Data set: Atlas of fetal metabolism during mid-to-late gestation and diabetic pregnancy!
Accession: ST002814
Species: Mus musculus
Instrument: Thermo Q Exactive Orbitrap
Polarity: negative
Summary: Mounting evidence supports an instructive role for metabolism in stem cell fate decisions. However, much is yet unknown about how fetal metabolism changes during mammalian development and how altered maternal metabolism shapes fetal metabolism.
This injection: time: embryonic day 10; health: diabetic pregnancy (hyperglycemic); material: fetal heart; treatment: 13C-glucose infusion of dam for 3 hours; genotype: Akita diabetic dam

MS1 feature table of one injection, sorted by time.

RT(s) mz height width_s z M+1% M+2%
489 130.041 4.0e5 18 - - -
489 103.058 3.9e5 21 - - -
498 174.040 2.5e7 22 1 9 4
498 160.061 1.7e6 19 1 6 -
498 115.003 5.3e5 25 1 17 -
498 130.050 4.4e5 19 - - -
502 132.029 2.6e7 19 - - -
502 133.032 6.2e6 19 1 3 13
502 134.036 3.3e6 22 - - -
502 88.039 4.5e5 22 - - -
502 181.014 3.6e5 22 1 7 -
505 94.979 2.0e6 58 - - -
505 131.034 5.4e5 22 1 13 -
511 171.006 1.2e6 19 1 9 4
511 80.973 5.3e5 19 - - -
511 111.008 4.1e5 36 1 7 -
514 191.019 1.1e7 29 1 7 1
514 147.029 6.7e6 39 - - -
514 209.030 4.9e6 29 1 5 1
514 129.018 4.2e6 36 1 5 1
514 87.008 5.8e5 32 1 5 -
517 401.057 2.1e6 23 1 14 4
517 419.068 1.6e6 23 1 14 43
517 383.047 1.0e6 23 1 16 4
517 166.014 7.2e5 42 1 8 -
521 323.029 8.9e5 20 1 18 12
524 210.028 8.3e6 16 1 4 1
524 606.074 4.5e6 20 1 30 21
524 426.022 1.9e6 23 1 14 6
524 361.018 8.9e5 16 1 18 11
524 379.028 6.9e5 16 1 16 13
524 192.017 6.7e5 16 - - -
524 175.024 6.6e5 52 1 19 11
524 302.534 6.0e5 20 2 27 -
524 612.094 5.1e5 20 1 27 22
524 232.010 3.8e5 20 - - -
527 117.018 3.0e6 20 1 8 3
527 168.990 8.1e5 20 1 10 -
537 140.011 1.0e7 16 1 2 1
537 145.013 4.8e6 16 - - -
537 281.031 1.3e6 13 - - -
537 101.023 1.1e6 16 - - -
537 147.020 7.8e5 16 1 18 -
540 96.968 5.8e6 10 - - -
540 161.008 1.4e6 16 1 5 2
540 146.017 9.4e5 16 - - -
543 237.988 1.6e6 16 - - -
543 288.997 4.9e5 16 - - -
543 307.007 4.9e5 16 - - -
543 298.024 4.3e5 36 1 9 -
547 103.002 1.4e6 13 1 3 -
547 179.055 7.7e5 23 1 8 -
547 531.919 4.3e5 13 - - -
547 96.994 4.3e5 20 - - -
550 194.946 5.1e7 20 1 0 2
550 292.924 2.7e7 23 1 0 3
550 176.935 1.2e7 20 - - -
550 390.900 5.9e6 23 - - -
550 78.958 5.6e6 23 - - -
550 488.877 1.5e6 23 - - -
550 414.846 9.6e5 27 1 5 6
550 96.958 6.5e5 17 - - -
550 158.924 5.3e5 20 - - -
550 96.978 5.2e5 13 - - -
550 96.965 4.9e5 20 - - -
553 96.968 6.3e7 20 1 0 1
553 78.958 5.6e6 10 - - -
553 512.822 3.0e6 27 1 6 4
553 610.799 1.6e6 27 1 7 6
553 586.854 5.5e5 20 - - -
553 194.977 3.9e5 23 - - -
556 115.002 1.8e6 13 - - -
560 134.016 6.1e6 20 1 4 13
560 230.991 6.6e5 20 1 21 14
560 200.986 4.5e5 20 1 9 -
563 96.968 3.2e7 14 - - -
563 133.013 2.6e7 20 - - -
563 135.020 3.5e6 20 - - -
563 168.990 8.8e5 17 1 13 -
563 259.022 7.4e5 30 1 21 17
563 445.053 6.3e5 17 1 14 5
563 266.968 6.0e5 17 1 12 10
563 510.860 4.7e5 33 - - -
563 356.999 4.0e5 30 1 23 15
566 165.018 4.5e6 20 1 8 1
566 94.979 1.5e6 117 - - -
566 412.882 9.5e5 33 - - -
566 190.951 3.9e5 17 - - -
570 314.905 6.4e5 37 - - -
570 334.880 5.9e5 30 1 6 -
570 216.928 4.2e5 80 - - -
573 254.913 6.5e5 54 - - -
577 207.014 2.8e6 27 1 6 -
577 314.019 5.2e5 23 1 8 4
580 135.029 3.2e6 30 1 4 1
580 565.047 2.1e6 20 1 39 30
580 183.004 7.9e5 20 1 7 -
580 152.985 7.5e5 23 - - -
580 568.057 5.9e5 20 1 49 -
580 571.067 5.8e5 20 1 23 15
583 505.988 7.1e6 20 1 14 6
583 195.991 2.3e6 20 1 4 5
583 527.957 9.4e5 20 1 26 15
583 139.014 7.2e5 20 1 5 2
583 402.995 6.1e5 20 1 22 13
583 263.475 5.9e5 23 2 23 -
583 603.965 5.5e5 23 1 14 6
583 124.006 5.3e5 20 - - -
583 426.022 5.1e5 23 1 13 -
583 404.014 4.6e5 17 1 13 -
586 362.051 4.7e5 16 1 20 14
590 175.035 5.6e5 17 - - -
593 356.999 4.9e5 17 1 22 17
596 259.022 1.5e6 20 1 21 15
603 303.083 7.3e5 17 1 12 -
603 184.985 6.4e5 28 1 12 8
603 401.060 5.7e5 17 1 14 -
610 289.068 6.9e5 18 1 11 -
610 174.946 4.6e5 54 - - -
614 88.987 7.0e5 11 - - -
621 200.986 4.8e5 27 1 7 5
624 611.144 4.8e6 16 1 26 10
624 305.069 1.0e6 16 2 22 -
624 633.127 3.7e5 16 1 26 11
628 88.987 1.4e7 17 1 2 1
628 166.974 1.1e6 17 1 11 -
628 186.964 1.0e6 20 1 2 -
628 210.972 7.1e5 16 - - -
628 288.950 6.3e5 20 - - -
628 200.965 5.8e5 16 - - -
628 709.118 4.2e5 23 - - -
634 264.943 8.2e5 13 1 12 9
638 138.970 2.5e6 20 1 2 5
641 194.927 2.4e7 13 1 0 9
641 96.959 1.4e7 20 1 0 5
641 216.909 1.5e6 20 - - -
641 118.941 4.1e5 27 - - -
641 314.877 3.9e5 17 - - -
647 173.008 3.1e6 20 1 20 12
647 96.968 1.7e6 100 - - -
647 482.961 1.1e6 23 1 20 14
647 129.018 9.3e5 20 - - -
647 194.936 5.5e5 30 - - -
647 174.937 3.7e5 27 - - -
654 191.019 5.7e6 20 1 20 11
660 175.024 7.5e5 17 1 7 -
671 94.979 1.4e6 60 - - -
678 117.018 1.7e6 18 1 4 -
678 161.008 6.0e5 18 1 6 -
699 579.027 7.8e5 22 1 31 21
724 145.097 2.7e6 24 1 5 -
730 140.982 7.9e5 17 1 6 -
730 194.905 3.8e5 62 - - -
734 116.927 4.3e5 75 - - -
744 209.009 5.6e5 17 1 9 -
748 320.062 1.9e6 17 1 13 4
748 112.003 5.1e5 17 1 4 -
748 302.052 3.9e5 17 1 12 -
755 173.104 3.7e6 24 1 7 -
755 195.086 4.2e5 27 1 7 -
822 100.984 4.4e5 259 - - -
836 94.979 1.3e6 43 - - -
840 238.892 7.3e5 29 - - -
850 318.858 5.8e5 25 - - -
864 94.979 1.3e6 25 - - -
868 166.054 1.1e6 316 - - -
872 100.984 5.1e5 46 - - -
878 94.979 1.3e6 14 - - -
882 172.957 4.1e5 127 - - -
914 94.992 3.7e5 80 - - -
931 100.984 5.1e6 14 - - -
931 94.979 1.4e6 98 - - -
941 738.756 3.8e5 33 1 21 -
944 96.987 1.0e6 10 - - -
948 100.984 4.1e7 20 1 1 -
948 685.773 4.6e5 30 - - -
948 632.791 4.1e5 33 - - -
948 771.743 3.7e5 26 - - -
951 559.814 8.5e5 29 - - -
951 665.778 7.3e5 30 - - -
951 82.973 6.4e5 16 - - -
951 188.932 5.0e5 23 - - -
951 270.979 3.7e5 23 - - -
954 188.939 8.8e7 29 1 2 1
954 122.966 8.0e7 29 1 1 1
954 228.932 7.6e7 23 1 2 1
954 294.904 4.2e7 23 1 4 1
954 334.896 3.4e7 23 1 4 2
954 400.868 3.1e7 19 1 5 2
954 206.949 2.8e7 26 1 3 1
954 166.957 2.6e7 29 1 2 1
954 140.977 2.4e7 26 1 1 1
954 184.967 2.2e7 29 1 2 1
954 162.959 1.8e7 29 1 1 1
954 312.914 1.3e7 23 1 4 2
954 440.860 9.0e6 19 1 6 2
954 347.886 8.8e6 19 1 5 -
954 272.922 7.2e6 23 1 5 2
954 367.882 7.2e6 19 1 5 -
954 506.832 5.8e6 19 1 5 3
